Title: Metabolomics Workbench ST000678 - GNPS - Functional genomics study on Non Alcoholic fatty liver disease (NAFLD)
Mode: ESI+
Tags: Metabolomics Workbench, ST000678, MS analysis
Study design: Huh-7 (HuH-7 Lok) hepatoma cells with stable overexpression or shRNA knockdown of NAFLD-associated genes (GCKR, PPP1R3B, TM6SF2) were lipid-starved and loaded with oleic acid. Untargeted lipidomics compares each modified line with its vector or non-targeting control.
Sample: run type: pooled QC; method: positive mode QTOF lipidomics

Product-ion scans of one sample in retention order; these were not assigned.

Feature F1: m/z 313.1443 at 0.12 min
59.0610 (3), 65.0392 (2), 91.0518 (81), 121.0237 (2), 149.0182 (100), 170.1111 (2), 205.0794 (35), 212.0864 (1), 212.1234 (1), 239.0639 (6), 271.9313 (2), 296.2204 (2)

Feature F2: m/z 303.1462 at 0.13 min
59.0616 (100), 88.1105 (68), 138.9626 (46), 180.9720 (46), 181.0070 (25), 182.9621 (28), 199.0210 (34), 199.9756 (29), 201.9673 (29), 220.0988 (54), 220.9622 (97), 240.9450 (44), 242.9760 (32), 244.9245 (60), 268.1425 (30), 268.1878 (70), 285.1555 (82), 285.1726 (55), 286.1145 (31), 286.1510 (24), 286.1994 (58), 286.2205 (38)

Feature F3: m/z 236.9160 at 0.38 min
96.9216 (4), 136.9394 (53), 138.9378 (100), 236.9146 (44)

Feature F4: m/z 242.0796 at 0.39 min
77.9682 (4), 100.1114 (3), 112.8950 (51), 114.8926 (55), 160.0345 (100), 165.9697 (40), 165.9889 (7), 167.9680 (24), 181.9588 (8), 182.0676 (3), 183.0047 (37), 183.9618 (3), 186.8259 (6), 188.8277 (20), 224.0815 (9)

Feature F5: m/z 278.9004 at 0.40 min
114.8927 (21), 121.0290 (4), 136.9400 (1), 149.0232 (100), 166.9503 (2), 205.0862 (12), 278.8995 (9)

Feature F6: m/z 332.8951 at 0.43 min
136.9399 (100), 168.9499 (3), 234.9170 (79), 332.8955 (36)

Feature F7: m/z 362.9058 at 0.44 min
114.8949 (5), 136.9417 (24), 165.9648 (4), 166.9513 (100), 168.9532 (6), 182.9628 (2), 207.0130 (5), 222.9895 (9), 223.0264 (3), 234.9180 (25), 245.9606 (3), 264.9268 (44), 265.0352 (14), 265.0806 (5), 265.1303 (48), 280.9505 (8), 281.0033 (4), 281.0818 (3), 281.1226 (3), 303.0169 (3), 318.9563 (3), 362.9061 (41)

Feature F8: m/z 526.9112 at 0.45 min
136.9376 (23), 166.9509 (65), 218.9410 (12), 222.9883 (7), 234.9139 (10), 264.9225 (7), 265.1352 (13), 300.9444 (6), 316.9162 (15), 330.9536 (33), 331.0774 (11), 346.9318 (65), 362.9360 (7), 362.9616 (13), 376.9536 (8), 428.9295 (14), 429.0178 (7), 429.0403 (10), 429.0734 (8), 452.9497 (16), 466.9772 (10), 526.9132 (100)

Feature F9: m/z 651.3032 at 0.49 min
265.1311 (52), 425.1377 (100), 651.3060 (24)

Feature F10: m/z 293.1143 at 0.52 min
101.0615 (21), 107.0889 (16), 112.8970 (100), 120.0816 (42), 121.1061 (23), 123.0866 (15), 135.0053 (40), 136.9400 (28), 147.1128 (17), 149.0204 (79), 149.1005 (13), 150.9746 (21), 171.1142 (18), 232.9714 (71), 232.9840 (42), 235.1317 (35), 237.0972 (32), 237.1144 (16), 275.1759 (17), 275.1933 (23), 276.1330 (23), 276.1884 (35)

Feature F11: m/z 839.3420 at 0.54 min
425.1350 (40), 453.1658 (100), 839.3397 (14)

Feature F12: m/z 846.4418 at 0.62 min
119.0858 (11), 135.0802 (3), 281.1385 (7), 295.1169 (2), 397.2009 (2), 415.2116 (100), 432.2382 (50), 846.4436 (25)

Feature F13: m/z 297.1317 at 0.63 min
77.0440 (1), 84.0839 (1), 95.0911 (1), 105.0697 (12), 107.0863 (2), 121.0291 (1), 122.0318 (1), 133.0649 (100), 149.0230 (30), 150.0261 (34), 151.0764 (3), 205.0905 (5), 206.0886 (14), 239.1660 (1), 255.1402 (1), 279.1229 (8), 279.1868 (2), 279.2231 (1), 279.2337 (2), 280.1637 (17), 280.2372 (2), 297.1350 (59)

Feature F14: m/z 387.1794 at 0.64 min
69.0364 (1), 77.0399 (1), 79.0555 (1), 83.0502 (1), 93.0697 (1), 105.0704 (50), 111.0434 (1), 119.0484 (2), 121.0656 (8), 129.0553 (1), 147.0659 (2), 175.0153 (10), 227.0444 (1), 231.0793 (2), 265.1078 (1), 267.1213 (6), 275.0668 (4), 281.1006 (2), 331.1308 (32), 369.1702 (2), 369.2055 (1), 387.1849 (100)

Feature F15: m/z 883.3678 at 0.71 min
437.1927 (3), 453.1657 (100), 454.1705 (3), 455.1640 (4), 467.1855 (3), 468.1901 (4), 469.1649 (41), 883.3699 (31)

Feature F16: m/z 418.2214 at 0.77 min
107.0848 (2), 115.0573 (1), 117.0731 (1), 118.0708 (1), 119.0849 (39), 120.0887 (31), 121.0912 (12), 122.0960 (2), 133.0632 (3), 135.0789 (5), 136.0818 (4), 137.0845 (2), 237.1611 (1), 249.1041 (2), 283.1427 (1), 284.1557 (1), 377.1191 (1), 383.2016 (1), 383.2207 (2), 401.1960 (2), 401.2195 (1), 418.2184 (100)

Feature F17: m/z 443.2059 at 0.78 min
59.0621 (5), 91.0523 (1), 107.0837 (2), 117.0724 (1), 119.0851 (47), 135.0813 (3), 147.1176 (3), 170.1538 (1), 175.0551 (2), 199.9653 (1), 230.2461 (1), 291.1346 (2), 301.1366 (2), 323.1233 (2), 323.1811 (1), 328.2143 (1), 339.2978 (2), 360.9635 (3), 383.2389 (3), 408.2804 (1), 426.2237 (1), 443.2083 (100)

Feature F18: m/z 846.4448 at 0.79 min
119.0850 (8), 135.0798 (2), 281.1378 (6), 295.1165 (1), 397.1993 (2), 415.2106 (100), 432.2379 (31), 846.4401 (18)

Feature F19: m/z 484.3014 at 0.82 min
69.0456 (5), 70.0490 (1), 88.0760 (1), 88.1129 (27), 89.0589 (1), 119.0830 (1), 133.0836 (1), 157.1572 (1), 177.1117 (2), 283.1748 (5), 312.2578 (1), 416.2181 (2), 424.2263 (3), 431.0724 (1), 449.2475 (1), 449.2937 (1), 449.3273 (2), 466.3222 (1), 467.1601 (1), 467.3221 (1), 467.3603 (13), 484.3049 (100)

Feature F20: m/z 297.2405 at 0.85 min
121.0288 (3), 122.0321 (2), 127.0877 (2), 133.0642 (5), 135.1178 (2), 149.0229 (99), 150.0265 (100), 169.1205 (1), 183.1340 (3), 191.1795 (2), 205.0855 (11), 206.0898 (28), 214.1536 (2), 237.1183 (2), 251.2380 (2), 255.1419 (2), 261.2241 (3), 279.1561 (2), 279.2316 (20), 280.1623 (45), 281.0507 (3), 297.2396 (26)

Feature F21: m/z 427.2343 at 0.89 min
59.0628 (20), 89.0624 (1), 119.0883 (1), 283.1729 (1), 284.1815 (1), 345.2323 (1), 410.3170 (3), 427.2363 (100)

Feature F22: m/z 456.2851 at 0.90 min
59.0629 (40), 60.0666 (6), 88.1122 (100), 119.0850 (4), 156.1388 (4), 322.1519 (5), 337.2075 (4), 355.2298 (3), 374.1197 (3)

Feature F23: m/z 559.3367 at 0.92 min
59.0630 (5), 59.0715 (1), 177.1238 (2), 215.1986 (1), 259.2313 (1), 304.2544 (1), 304.2987 (1), 387.2795 (1), 416.2652 (1), 416.2734 (1), 453.1625 (1), 499.1548 (2), 499.2359 (1), 513.2411 (1), 524.2690 (1), 524.4516 (1), 542.2678 (3), 542.2911 (2), 542.3956 (10), 542.4215 (4), 557.6359 (1), 559.3326 (100)

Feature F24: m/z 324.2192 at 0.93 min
112.0389 (1), 113.0562 (2), 131.0687 (2), 139.0138 (2), 149.0237 (38), 149.0512 (3), 195.0617 (2), 205.0885 (15), 223.0797 (1), 223.1080 (5), 223.1443 (2), 279.0942 (2), 279.1597 (28), 282.1841 (3), 282.9674 (2), 289.1628 (6), 289.2014 (2), 289.2151 (5), 306.2436 (2), 307.2183 (3), 307.2442 (4), 324.2169 (100)

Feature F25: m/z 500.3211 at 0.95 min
59.0641 (8), 86.0718 (16), 88.1133 (15), 102.1284 (95), 119.0864 (7), 132.1176 (6), 132.1360 (14), 133.0870 (7), 311.2623 (100), 328.2638 (6), 359.2607 (49), 374.9759 (8), 399.1982 (7), 440.1793 (7), 441.2477 (8), 447.2370 (9), 465.2546 (8), 465.3300 (7), 483.2372 (7), 483.2863 (39), 483.3603 (8), 483.3741 (6)

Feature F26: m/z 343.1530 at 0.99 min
59.0644 (6), 88.1179 (3), 105.0329 (24), 129.0683 (2), 163.0749 (100), 176.0929 (3), 227.0434 (4), 240.2210 (3), 241.9879 (5), 254.2468 (3), 256.1665 (3), 260.9680 (4), 282.9624 (3), 283.2657 (4), 284.1511 (3), 287.0682 (5), 301.1434 (8), 302.1455 (56), 308.2111 (3), 308.2684 (4), 325.2147 (5), 326.1892 (2)

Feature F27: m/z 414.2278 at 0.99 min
69.0356 (1), 88.1133 (2), 95.0482 (3), 102.1281 (3), 107.0852 (4), 119.0855 (62), 129.0540 (4), 133.0643 (6), 135.0799 (13), 145.1004 (1), 159.1162 (4), 173.0926 (2), 187.1086 (1), 199.1068 (1), 217.1245 (2), 247.1338 (6), 263.1270 (43), 361.3048 (1), 396.3331 (2), 397.1998 (100), 397.2929 (1), 414.2308 (59)

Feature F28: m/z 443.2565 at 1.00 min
59.0624 (18), 119.0860 (6), 120.0892 (1), 133.0631 (1), 135.0786 (1), 147.1183 (1), 182.9793 (1), 263.1255 (1), 264.1281 (2), 291.1231 (1), 301.0499 (1), 301.1313 (1), 301.1454 (2), 314.1204 (1), 360.9597 (1), 361.2037 (1), 398.2020 (2), 398.2236 (1), 425.1965 (1), 425.3487 (1), 425.3706 (1), 443.2545 (100)

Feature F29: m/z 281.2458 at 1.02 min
57.0744 (3), 81.0732 (3), 95.0836 (2), 121.0256 (3), 122.0352 (3), 123.0349 (3), 127.0897 (3), 133.0649 (6), 135.0796 (3), 147.1149 (2), 149.0230 (52), 150.0264 (72), 151.0271 (100), 206.0859 (5), 206.0970 (3), 207.0938 (18), 221.2268 (4), 235.2413 (3), 253.2591 (3), 263.2024 (3), 263.2511 (4), 281.2481 (18)

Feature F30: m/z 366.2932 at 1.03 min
58.0698 (1), 88.0745 (1), 88.1132 (69), 91.0534 (3), 223.1052 (1), 238.2530 (6), 240.2687 (1), 265.1368 (1), 274.2372 (2), 279.0965 (3), 330.3159 (20), 331.2640 (1), 348.2783 (2), 349.2595 (1), 349.2761 (1), 366.2896 (100)
